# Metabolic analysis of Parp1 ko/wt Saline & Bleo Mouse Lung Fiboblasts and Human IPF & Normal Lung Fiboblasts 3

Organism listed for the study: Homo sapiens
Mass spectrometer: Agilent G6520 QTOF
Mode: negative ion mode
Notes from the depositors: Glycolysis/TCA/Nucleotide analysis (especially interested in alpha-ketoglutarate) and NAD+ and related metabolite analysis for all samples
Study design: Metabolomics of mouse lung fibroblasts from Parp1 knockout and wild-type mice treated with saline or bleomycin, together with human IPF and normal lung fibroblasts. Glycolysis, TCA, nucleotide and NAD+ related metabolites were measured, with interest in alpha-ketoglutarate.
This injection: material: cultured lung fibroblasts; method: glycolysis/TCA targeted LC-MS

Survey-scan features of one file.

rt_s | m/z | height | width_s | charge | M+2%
1578 | 121.031 | 6.9e2 | 8 | - | -
1578 | 866.010 | 5.0e2 | 17 | - | -
1579 | 336.898 | 1.0e3 | 29 | - | -
1579 | 1177.244 | 6.2e2 | 18 | - | -
1580 | 186.973 | 6.9e2 | 24 | - | -
1581 | 287.909 | 7.8e2 | 28 | - | -
1582 | 271.085 | 8.0e2 | 16 | - | -
1582 | 325.016 | 7.4e2 | 33 | - | -
1585 | 1063.022 | 7.4e2 | 46 | - | -
1585 | 214.913 | 5.1e2 | 23 | - | -
1586 | 253.018 | 7.3e2 | 54 | - | -
1586 | 366.884 | 5.9e2 | 22 | - | -
1587 | 195.034 | 7.4e2 | 10 | - | -
1589 | 909.051 | 5.7e2 | 24 | - | -
1590 | 1034.995 | 1.1e3 | 8 | - | -
1591 | 177.040 | 7.7e2 | 8 | - | -
1591 | 274.050 | 5.9e2 | 32 | - | -
1591 | 281.251 | 5.9e2 | 8 | - | -
1592 | 219.845 | 7.3e2 | 6 | - | -
1593 | 196.902 | 5.1e2 | 24 | - | -
1594 | 160.841 | 6.5e2 | 55 | - | -
1595 | 827.986 | 1.0e3 | 77 | - | -
1595 | 1007.996 | 6.5e2 | 12 | - | -
1595 | 1177.232 | 5.2e2 | 19 | - | -
1596 | 312.904 | 7.3e2 | 9 | - | -
1597 | 173.076 | 6.3e2 | 19 | - | -
1597 | 195.030 | 5.4e2 | 7 | - | -
1597 | 235.183 | 5.2e2 | 6 | - | -
1598 | 287.910 | 7.1e2 | 37 | - | -
1598 | 978.983 | 5.2e2 | 12 | - | -
1599 | 263.053 | 9.6e2 | 68 | - | -
1601 | 208.068 | 1.0e3 | 8 | - | -
1601 | 209.067 | 7.4e2 | 10 | - | -
1601 | 274.048 | 5.7e2 | 7 | - | -
1603 | 978.971 | 6.5e2 | 73 | - | -
1604 | 310.897 | 1.1e3 | 19 | - | -
1604 | 171.137 | 9.5e2 | 13 | - | -
1604 | 138.934 | 5.5e2 | 10 | - | -
1604 | 174.059 | 5.0e2 | 14 | - | -
1605 | 293.886 | 5.6e2 | 11 | - | -
1606 | 310.901 | 8.8e2 | 20 | - | -
1606 | 1007.983 | 6.3e2 | 5 | - | -
1606 | 299.818 | 5.6e2 | 9 | - | -
1606 | 157.088 | 5.5e2 | 9 | - | -
1606 | 1036.025 | 5.0e2 | 7 | - | -
1606 | 959.976 | 8.6e2 | 10 | 1 | -
1606 | 271.084 | 6.0e2 | 30 | - | -
1606 | 489.278 | 5.2e2 | 15 | - | -
1607 | 258.920 | 1.1e3 | 26 | - | -
1607 | 209.065 | 5.8e2 | 7 | - | -
1608 | 635.360 | 5.3e2 | 11 | - | -
1609 | 259.815 | 6.6e2 | 19 | - | -
1609 | 211.931 | 5.4e2 | 40 | - | -
1610 | 978.982 | 7.9e2 | 8 | - | -
1610 | 299.010 | 6.9e2 | 10 | - | -
1610 | 173.075 | 5.8e2 | 20 | - | -
1611 | 116.971 | 7.0e2 | 39 | - | -
1611 | 809.444 | 4.9e2 | 15 | - | -
1613 | 214.911 | 5.9e2 | 13 | - | -
1613 | 336.899 | 5.2e2 | 6 | - | -
1613 | 664.339 | 5.1e2 | 21 | - | -
1614 | 663.354 | 8.6e2 | 21 | - | -
1614 | 209.068 | 7.5e2 | 12 | - | -
1614 | 1008.000 | 6.1e2 | 10 | - | -
1614 | 931.935 | 6.1e2 | 10 | - | -
1614 | 297.824 | 5.3e2 | 10 | - | -
1614 | 345.087 | 5.2e2 | 14 | - | -
1615 | 219.846 | 1.0e3 | 15 | - | -
1615 | 501.261 | 6.5e2 | 10 | - | -
1615 | 211.065 | 5.5e2 | 40 | - | -
1615 | 447.264 | 5.3e2 | 12 | - | -
1616 | 503.275 | 8.8e2 | 33 | - | -
1616 | 607.381 | 6.1e2 | 47 | - | -
1616 | 293.178 | 5.2e2 | 14 | - | -
1617 | 635.354 | 8.7e2 | 50 | - | -
1617 | 174.056 | 7.7e2 | 21 | - | -
1618 | 191.020 | 7.4e2 | 60 | - | -
1618 | 488.283 | 6.9e2 | 19 | - | -
1618 | 325.022 | 5.7e2 | 12 | - | -
1618 | 529.287 | 5.5e2 | 22 | - | -
1618 | 199.167 | 5.0e2 | 8 | - | -
1618 | 662.371 | 5.0e2 | 11 | - | -
1619 | 195.810 | 9.8e2 | 45 | - | -
1619 | 433.289 | 8.8e2 | 16 | - | -
1619 | 1005.960 | 8.1e2 | 13 | - | -
1619 | 177.041 | 7.2e2 | 9 | - | -
1620 | 271.084 | 8.3e2 | 14 | - | -
1620 | 882.026 | 6.9e2 | 31 | - | -
1621 | 809.454 | 5.7e2 | 13 | - | -
1621 | 423.090 | 5.3e2 | 32 | - | -
1622 | 503.271 | 1.0e3 | 37 | - | -
1622 | 209.932 | 9.0e2 | 17 | - | -
1622 | 591.337 | 5.7e2 | 5 | - | -
1623 | 1080.009 | 6.8e2 | 49 | - | -
1623 | 129.092 | 6.6e2 | 17 | - | -
1623 | 490.284 | 4.9e2 | 11 | - | -
1624 | 121.033 | 1.1e3 | 9 | - | -
1624 | 433.296 | 1.1e3 | 6 | - | -
1624 | 199.171 | 7.8e2 | 9 | - | -
1624 | 728.996 | 5.5e2 | 11 | - | -
1625 | 497.286 | 8.1e2 | 16 | - | -
1625 | 221.842 | 5.6e2 | 17 | - | -
1625 | 446.233 | 5.3e2 | 9 | - | -
1625 | 195.032 | 5.0e2 | 6 | - | -
1626 | 513.296 | 1.1e3 | 31 | 1 | 81
1626 | 279.162 | 8.4e2 | 13 | - | -
1626 | 459.308 | 6.3e2 | 33 | - | -
1626 | 312.903 | 5.0e2 | 6 | - | -
1627 | 274.052 | 9.7e2 | 21 | - | -
1627 | 234.923 | 6.9e2 | 23 | - | -
1627 | 271.222 | 5.9e2 | 9 | - | -
1627 | 1085.520 | 5.8e2 | 10 | - | -
1628 | 271.159 | 1.1e3 | 8 | - | -
1628 | 269.244 | 7.2e2 | 7 | - | -
1628 | 130.087 | 7.2e2 | 66 | - | -
1628 | 637.349 | 5.4e2 | 26 | - | -
1628 | 380.985 | 5.1e2 | 14 | - | -
1629 | 310.906 | 5.5e2 | 6 | - | -
1629 | 1085.642 | 5.4e2 | 7 | - | -
1629 | 309.174 | 5.4e2 | 18 | - | -
1630 | 325.181 | 9.9e2 | 20 | - | -
1630 | 488.280 | 9.0e2 | 17 | - | -
1630 | 501.263 | 7.2e2 | 46 | - | -
1631 | 242.219 | 8.0e2 | 13 | - | -
1631 | 472.248 | 7.1e2 | 25 | - | -
1631 | 423.088 | 6.9e2 | 10 | - | -
1631 | 195.036 | 5.4e2 | 10 | - | -
1632 | 271.155 | 9.4e2 | 41 | - | -
1632 | 177.040 | 9.4e2 | 7 | - | -
1632 | 112.985 | 9.0e2 | 104 | - | -
1632 | 249.159 | 8.6e2 | 22 | - | -
1632 | 1069.277 | 7.3e2 | 9 | - | -
1632 | 257.239 | 5.6e2 | 6 | - | -
1632 | 1177.221 | 5.5e2 | 5 | - | -
1632 | 1036.020 | 5.1e2 | 10 | - | -
1633 | 351.220 | 8.5e2 | 28 | - | -
1633 | 437.269 | 7.7e2 | 18 | - | -
1633 | 581.375 | 5.5e2 | 7 | - | -
1633 | 313.160 | 5.2e2 | 11 | - | -
1633 | 681.344 | 5.0e2 | 16 | - | -
1634 | 284.266 | 1.0e3 | 24 | - | -
1634 | 433.294 | 8.4e2 | 15 | - | -
1634 | 211.062 | 5.8e2 | 14 | - | -
1635 | 288.911 | 9.1e2 | 16 | - | -
1635 | 279.227 | 5.9e2 | 14 | - | -
1636 | 209.065 | 7.4e2 | 25 | - | -
1636 | 233.921 | 7.3e2 | 13 | - | -
1636 | 416.266 | 6.2e2 | 25 | - | -
1636 | 310.898 | 5.8e2 | 16 | - | -
1636 | 447.268 | 5.4e2 | 8 | - | -
1637 | 129.090 | 8.4e2 | 17 | - | -
1637 | 463.282 | 7.7e2 | 20 | - | -
1637 | 262.065 | 5.5e2 | 21 | - | -
1638 | 171.137 | 8.5e2 | 16 | - | -
1638 | 209.935 | 7.9e2 | 12 | - | -
1638 | 419.009 | 5.6e2 | 10 | - | -
1638 | 225.079 | 5.0e2 | 9 | - | -
1639 | 529.291 | 7.3e2 | 6 | - | -
1639 | 271.087 | 7.2e2 | 7 | - | -
1639 | 250.041 | 5.5e2 | 28 | - | -
1640 | 284.265 | 1.0e3 | 16 | - | -
1640 | 156.943 | 7.8e2 | 7 | - | -
1640 | 249.162 | 7.1e2 | 24 | - | -
1640 | 345.090 | 6.6e2 | 13 | - | -
1640 | 223.020 | 6.2e2 | 19 | - | -
1641 | 219.846 | 8.8e2 | 21 | - | -
1641 | 192.069 | 7.8e2 | 58 | - | -
1641 | 271.223 | 4.9e2 | 9 | - | -
1642 | 209.932 | 7.1e2 | 7 | - | -
1642 | 259.814 | 6.1e2 | 22 | - | -
1642 | 978.974 | 5.4e2 | 31 | - | -
1642 | 1177.239 | 5.4e2 | 34 | - | -
1642 | 517.267 | 5.3e2 | 16 | - | -
1642 | 352.859 | 5.0e2 | 13 | - | -
1643 | 121.034 | 7.6e2 | 20 | - | -
1644 | 269.244 | 7.5e2 | 11 | - | -
1644 | 515.288 | 6.9e2 | 12 | - | -
1644 | 221.842 | 5.9e2 | 5 | - | -
1644 | 113.020 | 5.0e2 | 20 | - | -
1645 | 284.268 | 1.1e3 | 15 | - | -
1646 | 279.162 | 7.6e2 | 15 | - | -
1646 | 299.006 | 7.0e2 | 11 | - | -
1646 | 223.024 | 6.7e2 | 14 | - | -
1646 | 603.961 | 5.0e2 | 9 | - | -
1648 | 529.290 | 5.0e2 | 7 | - | -
1649 | 433.292 | 7.6e2 | 23 | - | -
1650 | 489.279 | 7.1e2 | 11 | - | -
1651 | 281.246 | 7.6e2 | 4 | - | -
1652 | 444.239 | 8.4e2 | 53 | - | -
1652 | 174.059 | 7.7e2 | 29 | - | -
1652 | 388.130 | 5.4e2 | 13 | - | -
1653 | 339.030 | 9.2e2 | 56 | - | -
1653 | 299.002 | 8.3e2 | 10 | - | -
1653 | 225.081 | 5.6e2 | 11 | - | -
1653 | 233.922 | 5.3e2 | 26 | - | -
1655 | 121.030 | 8.0e2 | 23 | - | -
1655 | 209.935 | 6.8e2 | 8 | - | -
1655 | 1046.003 | 6.3e2 | 32 | - | -
1655 | 417.072 | 5.4e2 | 21 | - | -
1655 | 607.378 | 5.1e2 | 12 | - | -
